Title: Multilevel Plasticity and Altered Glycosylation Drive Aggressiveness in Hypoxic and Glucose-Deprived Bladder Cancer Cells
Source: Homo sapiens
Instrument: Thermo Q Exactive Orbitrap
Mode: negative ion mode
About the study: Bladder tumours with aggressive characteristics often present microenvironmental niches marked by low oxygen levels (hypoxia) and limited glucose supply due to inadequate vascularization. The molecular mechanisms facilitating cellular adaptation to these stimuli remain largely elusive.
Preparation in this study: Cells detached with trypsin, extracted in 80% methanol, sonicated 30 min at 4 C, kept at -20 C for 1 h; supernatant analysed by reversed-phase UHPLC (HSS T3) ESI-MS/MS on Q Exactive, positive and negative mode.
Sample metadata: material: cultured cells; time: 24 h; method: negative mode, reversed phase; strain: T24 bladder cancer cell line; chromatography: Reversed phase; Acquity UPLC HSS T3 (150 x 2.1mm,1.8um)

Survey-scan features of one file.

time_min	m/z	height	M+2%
4.13	122.0321	6.4e4	-
4.13	322.9180	5.6e4	-
4.15	161.9330	9.0e4	-
4.15	307.9380	6.9e4	-
4.15	99.0078	6.0e4	-
4.17	434.8691	1.8e5	-
4.17	197.1184	1.1e5	-
4.17	165.9395	9.2e4	-
4.17	174.8935	7.8e4	-
4.17	272.1877	7.2e4	-
4.17	407.7931	6.4e4	-
4.19	195.0697	2.5e5	-
4.19	232.8795	2.2e5	-
4.19	330.8082	1.5e5	-
4.19	214.8907	1.0e5	-
4.19	177.9662	8.3e4	-
4.19	178.9202	7.9e4	-
4.19	195.9392	5.9e4	-
4.21	341.8483	1.1e5	-
4.21	334.8654	1.1e5	-
4.21	178.9857	9.8e4	-
4.21	125.0964	8.1e4	-
4.21	308.8864	7.0e4	-
4.21	356.8931	7.0e4	-
4.21	308.9081	6.8e4	-
4.23	338.8904	1.5e5	-
4.23	188.0928	1.4e5	-
4.23	169.0867	1.2e5	-
4.23	128.9588	1.0e5	-
4.23	187.8692	8.1e4	-
4.26	167.1074	1.6e5	-
4.26	239.0931	1.2e5	-
4.28	239.1295	9.9e4	-
4.28	178.9712	8.1e4	-
4.28	389.8928	5.8e4	-
4.30	152.0348	2.7e5	-
4.30	123.9457	2.3e5	-
4.30	192.9326	1.4e5	-
4.30	438.8579	1.0e5	-
4.30	298.1307	1.0e5	-
4.30	187.0135	6.7e4	-
4.32	196.9264	1.2e5	-
4.32	328.8369	6.1e4	-
4.34	143.9009	2.9e5	-
4.34	262.8596	2.1e5	-
4.34	314.8295	1.3e5	-
4.34	214.9640	7.2e4	-
4.34	193.9108	6.6e4	-
4.34	182.9051	5.7e4	-
4.36	389.1256	1.6e5	-
4.36	422.0883	1.4e5	-
4.36	410.0898	1.2e5	-
4.36	75.0076	7.0e4	-
4.36	154.9737	6.0e4	-
4.39	310.1649	5.2e5	-
4.39	388.1078	5.1e5	-
4.39	178.9158	4.2e5	-
4.39	278.1539	3.9e5	-
4.39	326.1299	2.8e5	-
4.39	348.1622	2.7e5	-
4.39	472.0604	2.6e5	-
4.39	332.0735	2.3e5	-
4.39	359.0926	2.0e5	-
4.39	376.1573	1.9e5	-
4.39	395.0690	1.9e5	-
4.39	356.1578	1.6e5	-
4.39	488.0330	1.5e5	-
4.39	387.1108	1.4e5	-
4.39	280.1508	1.3e5	-
4.39	405.0978	1.2e5	-
4.39	341.1049	1.1e5	-
4.39	241.1453	1.1e5	-
4.39	243.9043	1.0e5	-
4.39	215.0100	9.8e4	-
4.39	178.9857	8.9e4	-
4.39	193.0505	8.4e4	-
4.39	218.9314	6.2e4	-
4.41	456.2387	2.8e5	-
4.41	317.8027	5.7e4	-
4.43	317.0340	2.8e5	-
4.43	301.0617	2.2e5	-
4.43	187.8692	8.7e4	-
4.43	142.8680	7.3e4	-
4.43	187.7925	7.3e4	-
4.43	149.8867	6.0e4	-
4.45	225.9093	1.2e5	-
4.45	226.9134	9.7e4	-
4.45	230.9645	9.2e4	-
4.45	305.0833	8.1e4	-
4.45	222.8636	7.0e4	-
4.45	308.9355	7.0e4	-
4.47	173.1181	5.5e5	-
4.47	160.9757	4.0e5	-
4.47	357.0630	2.2e5	-
4.47	119.9144	1.5e5	-
4.47	201.1132	1.2e5	-
4.47	281.8557	8.7e4	-
4.49	329.2346	1.0e5	-
4.49	324.7917	6.2e4	-
4.52	340.8369	4.3e5	-
